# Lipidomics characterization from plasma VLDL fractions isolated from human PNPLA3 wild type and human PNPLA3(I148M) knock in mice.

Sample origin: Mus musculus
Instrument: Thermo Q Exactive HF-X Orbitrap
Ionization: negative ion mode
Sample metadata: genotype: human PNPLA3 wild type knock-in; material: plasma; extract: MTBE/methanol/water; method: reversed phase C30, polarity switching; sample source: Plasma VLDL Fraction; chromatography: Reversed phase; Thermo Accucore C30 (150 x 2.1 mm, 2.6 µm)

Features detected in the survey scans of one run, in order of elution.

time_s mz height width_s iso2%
1002 278.1109 8.3e4 29 -
1003 250.9807 1.5e5 81 -
1003 514.8936 1.4e5 78 -
1003 624.8606 1.2e5 9 -
1003 371.9015 9.1e4 15 -
1003 317.9653 6.5e4 7 -
1004 209.9264 5.8e4 11 -
1005 362.9411 1.1e5 6 -
1005 288.9364 9.2e4 11 -
1005 208.0726 8.9e4 11 -
1005 540.8580 8.5e4 47 -
1005 472.9356 6.1e4 6 -
1005 224.8090 1.5e5 35 -
1005 329.1585 1.0e5 46 -
1005 300.0816 9.4e4 15 -
1005 413.0906 7.0e4 11 -
1006 337.9063 7.8e4 27 -
1006 552.9424 6.5e4 13 -
1006 230.0974 5.7e4 18 -
1007 731.6230 6.3e4 6 -
1008 560.8761 1.7e5 13 -
1008 358.8990 1.3e5 5 -
1008 243.0604 1.3e5 22 -
1008 260.9161 7.4e4 6 -
1009 550.8804 1.0e5 44 -
1009 555.4984 6.6e4 6 -
1010 257.9394 1.9e5 277 -
1010 453.4317 1.3e5 35 -
1010 550.9453 9.4e4 11 -
1011 228.9054 1.5e5 15 -
1011 232.9320 1.2e5 14 -
1011 455.1512 8.2e4 8 -
1011 386.1299 7.5e4 13 -
1012 249.0095 1.8e5 27 -
1012 762.6026 9.0e4 34 -
1012 304.9144 8.7e4 55 -
1012 231.1101 8.7e4 55 -
1012 455.4111 8.5e4 8 -
1012 652.8296 7.7e4 7 -
1012 248.9366 1.7e5 8 -
1012 814.6015 1.1e5 96 -
1012 262.9898 8.0e4 9 -
1012 582.9090 6.6e4 5 -
1013 219.0984 1.1e5 26 -
1013 209.1541 7.9e4 6 -
1014 249.0233 1.5e5 101 -
1014 509.4942 9.6e4 36 -
1014 273.1203 9.2e4 14 -
1014 582.8823 8.3e4 17 -
1015 634.8808 8.1e4 9 -
1015 690.9552 6.5e4 8 -
1016 616.8701 8.6e4 14 -
1016 287.0696 8.2e4 27 -
1016 484.9548 8.1e4 7 -
1017 230.0413 8.6e4 32 -
1017 317.9656 8.3e4 34 -
1017 372.1272 6.8e4 4 -
1018 640.8102 8.3e4 30 -
1018 610.8422 6.7e4 5 -
1018 244.1067 5.3e4 7 -
1019 506.8718 5.6e4 10 -
1019 507.2073 9.6e4 49 -
1019 237.0757 9.4e4 26 -
1019 523.5103 8.2e4 23 -
1019 315.0827 8.1e4 15 -
1019 393.9436 5.8e4 7 -
1020 719.5865 7.5e4 18 -
1021 731.6226 1.0e5 4 -
1021 550.9451 7.9e4 23 -
1021 358.0867 7.2e4 20 -
1021 313.0466 6.4e4 5 -
1022 301.1152 9.9e4 46 -
1022 552.9421 6.5e4 6 -
1023 560.8760 9.1e4 8 -
1023 624.8592 8.3e4 37 -
1023 413.0912 7.4e4 4 -
1023 455.4113 6.6e4 9 -
1023 247.9835 6.3e4 7 -
1023 209.9264 5.7e4 9 -
1023 658.8188 4.9e4 11 -
1024 238.0078 1.1e5 100 -
1025 484.9552 8.7e4 11 -
1025 770.9610 8.5e4 6 -
1025 346.9974 8.0e4 7 -
1025 1029.8708 5.8e4 7 -
1026 248.7295 8.5e4 18 -
1026 690.9551 6.2e4 12 -
1027 290.1195 1.0e5 70 -
1027 568.8926 7.7e4 26 -
1027 510.8828 7.2e4 7 -
1027 262.9897 9.0e4 12 -
1027 552.9424 7.5e4 25 -
1027 610.8425 6.5e4 4 -
1027 372.1271 6.2e4 7 -
1028 693.6523 9.1e4 6 -
1028 362.9415 8.6e4 47 -
1028 710.6514 5.5e4 7 -
1029 232.9319 1.2e5 27 -
1029 250.1592 1.1e5 52 -
1029 247.7959 1.0e5 52 -
1029 703.5920 7.7e4 4 -
1029 638.8132 7.2e4 9 -
1030 238.9319 8.8e4 8 -
1031 483.4426 1.1e5 59 -
1031 285.9093 9.4e4 37 -
1031 374.9069 7.6e4 7 -
1031 273.1206 7.4e4 7 -
1032 248.9368 2.0e5 4 -
1032 248.8304 1.2e5 45 -
1032 218.0780 1.1e5 47 -
1032 427.1563 8.6e4 10 -
1032 652.8285 8.0e4 13 -
1032 219.0984 7.9e4 5 -
1032 244.1067 7.9e4 7 -
1032 427.9713 5.3e4 11 -
1032 456.8982 4.5e4 15 -
1033 414.1249 8.0e4 26 -
1033 455.1517 7.7e4 18 -
1033 610.8417 6.6e4 7 -
1033 758.9421 5.9e4 6 -
1034 840.9459 8.5e4 37 -
1034 421.9425 6.2e4 12 -
1034 616.8699 5.6e4 7 -
1034 224.8107 1.3e5 5 -
1035 642.8062 7.6e4 11 -
1035 241.0947 6.2e4 16 -
1035 337.9063 5.3e4 9 -
1036 831.6608 1.4e5 10 -
1036 300.0815 8.1e4 24 -
1037 536.8638 8.6e4 83 -
1037 500.9061 8.3e4 4 -
1038 356.9013 1.1e5 6 -
1038 230.0976 6.5e4 10 -
1038 551.5415 6.2e4 7 -
1038 212.9875 5.3e4 9 -
1039 560.8764 8.9e4 7 -
1039 709.6473 8.5e4 62 -
1041 301.5260 6.3e4 6 -
1041 537.5258 6.2e4 10 -
1042 229.0502 8.8e4 9 -
1043 468.4509 8.5e4 26 -
1044 249.2142 8.9e4 6 -
1044 399.9602 7.8e4 57 -
1044 690.9551 7.2e4 10 -
1044 427.1563 5.8e4 6 -
1045 231.0485 8.3e4 44 -
1046 482.4664 9.4e4 46 -
1046 582.8816 8.7e4 17 -
1046 550.8800 7.0e4 4 -
1047 736.5856 6.0e4 11 -
1048 209.1542 8.8e4 35 -
1048 344.0910 8.5e4 8 -
1048 238.9319 6.1e4 4 -
1048 315.1423 4.9e4 13 -
1049 224.8077 1.5e5 53 -
1049 273.1205 1.1e5 8 -
1049 798.6071 1.0e5 100 -
1049 230.0413 8.6e4 24 -
1049 550.9452 8.1e4 11 -
1049 428.1015 5.1e4 9 -
1051 481.4633 2.0e5 30 -
1051 249.0095 1.8e5 26 -
1051 249.1196 1.1e5 12 -
1051 731.6227 9.3e4 13 -
1051 262.9896 8.1e4 23 -
1051 582.8819 6.9e4 7 -
1051 624.8602 6.9e4 18 -
1051 472.9366 6.1e4 9 -
1051 393.9438 5.5e4 12 -
1052 278.1109 8.9e4 7 -
1052 411.3851 5.7e4 6 -
1053 248.8308 1.2e5 12 -
1053 355.0870 1.0e5 43 -
1053 484.9550 6.7e4 14 -
1054 248.8270 1.0e5 26 -
1054 264.9344 7.7e4 21 -
1054 245.9889 7.1e4 6 -
1054 415.9252 5.1e4 11 -
1055 248.7295 1.0e5 20 -
1056 770.9605 1.0e5 26 -
1056 652.8291 8.1e4 12 -
1056 482.9573 8.1e4 29 -
1056 356.9012 1.6e5 6 -
1056 317.9654 7.8e4 16 -
1057 560.8767 9.3e4 6 -
1058 208.0726 7.4e4 53 -
1060 467.4474 1.8e5 76 -
1060 231.1102 1.2e5 14 -
1060 568.8926 9.5e4 35 -
1060 208.0494 5.9e4 16 -
1061 719.5871 7.9e4 8 -
1061 640.8104 7.2e4 25 -
1062 248.8270 1.2e5 16 -
1062 983.8407 1.2e5 5 -
1062 358.0868 8.0e4 24 -
1062 439.8891 7.0e4 11 -
1062 414.9851 4.7e4 11 -
1063 731.6220 8.4e4 10 -
1063 540.8576 7.1e4 18 -
1063 346.9973 6.8e4 10 -
1063 334.0264 6.6e4 8 -
1063 500.9073 6.1e4 9 -
1063 238.0079 1.0e5 13 -
1064 690.9554 9.6e4 7 -
1064 427.1564 7.7e4 13 -
1064 231.0486 7.4e4 11 -
1064 652.8287 7.1e4 17 -
1064 714.6255 6.5e4 7 -
1064 386.1300 6.0e4 24 -
1064 590.8994 5.5e4 6 -
1066 232.9319 9.4e4 12 -
1067 536.9293 1.3e5 51 -
1067 772.9577 6.1e4 14 -
1068 582.9085 8.6e4 26 -
1068 583.5303 6.6e4 18 -
1068 920.9512 6.0e4 11 -
1069 248.8305 8.6e4 5 -
1069 306.9194 7.4e4 7 -
1069 467.9479 6.0e4 16 -
1069 528.4701 5.5e4 5 -
1070 550.8799 9.4e4 19 -
1070 304.9143 8.5e4 7 -
1070 224.8104 1.5e5 22 -
1070 219.0984 9.3e4 25 -
1070 793.6300 7.1e4 4 -
1073 287.0694 1.2e5 29 -
1073 455.4116 8.8e4 10 -
1073 317.9656 8.0e4 6 -
1073 245.9889 7.6e4 7 -
1073 209.9263 4.6e4 4 -
1074 372.1271 9.4e4 62 -
1074 374.9068 8.5e4 8 -
1074 292.0899 8.3e4 5 -
1074 358.0867 8.2e4 11 -
1075 534.9315 7.8e4 4 -
1075 346.9977 7.3e4 16 -
1075 550.8808 7.2e4 5 -
1075 314.1092 6.6e4 9 -
1075 253.0891 6.5e4 9 -
1075 442.8942 5.1e4 7 -
1075 213.0991 4.8e4 7 -
1076 758.9424 8.2e4 9 -
1076 690.9553 8.2e4 4 -
1076 247.9830 7.1e4 18 -
1076 602.8535 6.2e4 10 -
1077 230.0975 9.4e4 51 -
1077 565.5569 6.9e4 5 -
1077 610.8429 6.6e4 12 -
1078 264.9344 9.3e4 13 -
1078 482.9575 7.6e4 11 -
1078 414.1246 9.0e4 44 -
1078 247.7961 8.7e4 9 -
1078 840.9461 8.4e4 25 -
1078 259.9358 6.7e4 11 -
1079 511.4737 1.4e5 18 -
1079 367.9067 7.9e4 7 -
1079 262.9897 7.6e4 8 -
1079 991.9028 7.1e4 5 -
1079 212.9877 6.9e4 7 -
1080 238.9318 8.4e4 14 -
1080 209.1542 8.2e4 8 -
1080 238.0080 7.9e4 6 -
1080 484.9552 6.5e4 20 -
1081 427.1561 8.2e4 11 -
1081 439.8889 7.2e4 17 -
1081 467.9481 6.8e4 5 -
1082 701.5847 1.0e5 74 -
1082 203.0601 7.0e4 14 -
1083 248.8276 1.1e5 37 -
1083 540.8577 1.0e5 12 -
1083 550.9448 6.7e4 11 -
1083 719.5874 5.8e4 8 -
1084 550.8795 8.9e4 6 -
1084 772.9578 7.8e4 11 -
1085 244.1066 5.7e4 10 -
1085 266.9102 9.0e4 19 -
1085 285.9091 7.3e4 33 -
1086 292.0904 9.2e4 11 -
1086 208.0725 8.0e4 10 -
1086 356.9013 6.0e4 9 -
1086 228.9052 5.1e4 17 -
1087 313.0466 8.6e4 33 -
1087 535.9350 6.0e4 8 -
1088 455.4113 8.4e4 5 -
1088 468.4516 6.4e4 8 -
1089 756.9451 1.1e5 137 -
1089 427.9717 8.1e4 10 -
1089 331.1129 7.4e4 11 -
1089 624.8609 6.3e4 13 -
1090 540.8577 8.6e4 25 -
1090 793.6302 6.1e4 9 -
1090 510.4973 5.6e4 10 -
1090 212.9877 5.4e4 7 -
1090 430.9284 4.7e4 6 -
1091 344.0906 7.5e4 9 -
1091 690.9554 7.4e4 11 -
1092 731.6230 9.5e4 54 -
1092 253.0891 8.5e4 11 -
1092 642.8070 5.8e4 7 -
1092 229.1081 5.7e4 9 -
1092 536.9291 9.5e4 40 -
1092 273.1204 5.5e4 8 -
1093 455.1516 1.1e5 8 -
1094 467.9481 8.2e4 10 -
1095 248.9494 2.1e5 6 -
1095 840.9457 8.0e4 25 -
1095 610.8431 7.9e4 14 -
1095 304.9144 7.2e4 14 -
1095 207.9309 6.8e4 14 -
1095 259.9358 6.7e4 23 -
1095 425.4005 6.6e4 17 -
1097 506.8969 1.0e5 89 -
1097 640.8110 7.8e4 7 -
1097 375.1639 7.6e4 8 -
1097 317.9655 7.4e4 8 -
1097 245.9888 5.8e4 6 -
1098 552.9423 7.0e4 11 -
1099 772.9585 8.5e4 13 -
1099 266.9101 5.8e4 7 -
1100 213.0991 5.9e4 18 -
1100 300.0816 9.6e4 51 -
1100 344.0909 6.1e4 4 -
1101 758.9418 7.2e4 4 -
1102 238.9319 8.0e4 14 -
1104 616.8709 6.4e4 10 -
1105 248.7293 1.1e5 24 -
1105 467.9480 6.9e4 18 -
1106 439.8888 7.2e4 14 -
1106 427.1562 6.5e4 18 -
1107 859.6923 8.7e4 8 -
1107 238.0078 9.5e4 25 -
1107 228.9638 6.8e4 10 -
1108 285.9092 8.1e4 11 -
1109 701.5848 9.9e4 22 -
1109 208.0725 8.6e4 15 -
1109 567.5368 6.5e4 16 -
1110 1079.8592 2.0e5 6 -
1110 495.4789 2.0e5 103 -
1110 250.1589 1.1e5 41 -
1110 357.1530 1.1e5 121 -
1110 247.7960 1.0e5 28 -
1110 1001.8431 1.0e5 4 -
1110 1029.8704 9.7e4 11 -
1110 386.1300 6.9e4 7 -
1110 610.8425 6.8e4 8 -
1110 579.5725 6.0e4 9 -
1111 362.9415 1.1e5 94 -
1111 582.9086 7.9e4 10 -
1111 257.1255 6.1e4 12 -
1112 991.9032 1.3e5 5 -
1112 484.9548 9.2e4 16 -
1112 758.9430 6.8e4 7 -
1112 425.4003 6.4e4 14 -
1112 428.1015 6.2e4 12 -
1113 278.1109 9.9e4 69 -
1113 793.6285 9.5e4 14 -
1113 743.5964 6.1e4 12 -
1114 371.9015 1.0e5 107 -
1114 500.4391 6.3e4 11 -
1114 421.9424 6.1e4 11 -
1114 212.9879 4.8e4 7 -
1114 539.5051 1.3e5 49 -
1114 543.0272 5.1e4 4 -
1115 375.1639 8.8e4 18 -
1115 208.0493 6.7e4 10 -
1116 212.9107 1.8e5 5 -
1116 224.8069 1.6e5 48 -
1116 342.0533 7.3e4 8 -
1117 200.9191 1.4e5 15 -
1117 554.8738 1.1e5 69 -
1117 413.0906 9.8e4 93 -
1117 565.5570 8.1e4 11 -
1117 208.0725 8.0e4 15 -
1117 500.9063 5.8e4 19 -
1118 443.1512 1.3e5 98 -
1118 798.6069 1.1e5 105 -
1118 203.0205 8.5e4 32 -
1118 556.5010 7.5e4 24 -
1118 535.9353 7.4e4 6 -
1118 457.1672 6.4e4 10 -
1118 510.4975 6.1e4 18 -
1119 238.0077 8.8e4 29 -
1120 455.1514 1.1e5 39 -
1120 306.9194 9.5e4 44 -
1120 399.9600 9.2e4 45 -
1120 238.9318 7.5e4 20 -
1120 536.8638 7.4e4 18 -
1120 253.0891 7.3e4 6 -
1121 331.1127 9.5e4 18 -
1122 567.5365 9.5e4 6 -
1122 219.0983 8.8e4 27 -
1122 372.1267 7.6e4 5 -
1122 610.8426 7.3e4 9 -
1122 228.9795 5.4e4 8 -
1123 245.9889 8.7e4 14 -
1123 458.8945 7.0e4 8 -
1124 325.1846 1.1e5 28 -
1124 483.4426 9.1e4 29 -
1124 371.9016 8.1e4 9 -
1124 228.9053 7.1e4 13 -
